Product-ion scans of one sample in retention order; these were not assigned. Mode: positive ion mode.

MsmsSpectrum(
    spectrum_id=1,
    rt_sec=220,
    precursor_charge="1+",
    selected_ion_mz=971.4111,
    moz=[50.8942, 52.9055, 57.9833, 59.0445, 63.9868, 70.0820, 71.0836, 75.9562, 100.0614, 101.9280, 172.9595, 179.1035, 233.7967, 274.9745, 294.1211, 304.1053, 364.2340, 396.1646, 409.8095, 418.3268, 420.1642, 437.4701, 438.1748, 593.6572, 651.4663, 655.3830, 755.6323, 825.5632, 840.2473, 907.6944, 939.4502, 971.4114],
    height=[4, 5, 4, 4, 4, 4, 4, 5, 5, 5, 5, 5, 6, 5, 11, 24, 6, 100, 6, 6, 20, 6, 60, 7, 6, 6, 6, 6, 6, 6, 6, 24]
)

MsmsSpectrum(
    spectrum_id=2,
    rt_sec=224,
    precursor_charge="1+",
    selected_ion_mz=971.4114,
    moz=[55.0362, 57.0717, 101.0612, 104.1119, 135.0530, 136.0369, 139.8356, 144.0218, 166.9079, 172.1102, 179.0428, 286.1650, 293.1729, 294.1211, 304.1052, 325.1269, 343.4208, 356.4168, 378.1546, 396.1644, 400.1732, 420.1647, 421.7985, 425.8583, 438.1747, 448.9539, 515.0240, 527.2698, 638.5063, 638.6154, 638.7419, 688.3238, 755.6301, 829.2546, 910.5950, 971.4138],
    height=[3, 2, 3, 3, 4, 3, 3, 3, 3, 3, 4, 3, 4, 11, 20, 12, 4, 3, 7, 100, 4, 18, 3, 4, 80, 3, 3, 3, 3, 3, 3, 4, 3, 4, 3, 21]
)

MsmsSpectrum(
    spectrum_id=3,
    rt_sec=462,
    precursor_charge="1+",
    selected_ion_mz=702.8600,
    moz=[90.9767, 158.9642, 226.9518, 294.9384, 362.9267, 430.9141, 498.9016, 566.8893],
    height=[68, 69, 100, 2, 9, 25, 4, 4]
)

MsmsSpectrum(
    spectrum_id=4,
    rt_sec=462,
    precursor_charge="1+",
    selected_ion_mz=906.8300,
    moz=[90.9767, 158.9642, 226.9517, 294.9384, 362.9267, 430.9141, 498.9013, 634.8767],
    height=[47, 64, 100, 4, 16, 6, 3, 3]
)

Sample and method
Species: Methylobacter tundripaludum
MS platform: Q-Exactive
Preparation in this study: Q-Exactive LC-MS/MS with collision energy 15 or stepped; HPLC fractions of extract re-analysed.
This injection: method: stepped collision energy
Dataset: Methylobacter Natural Product Discovery
Accession: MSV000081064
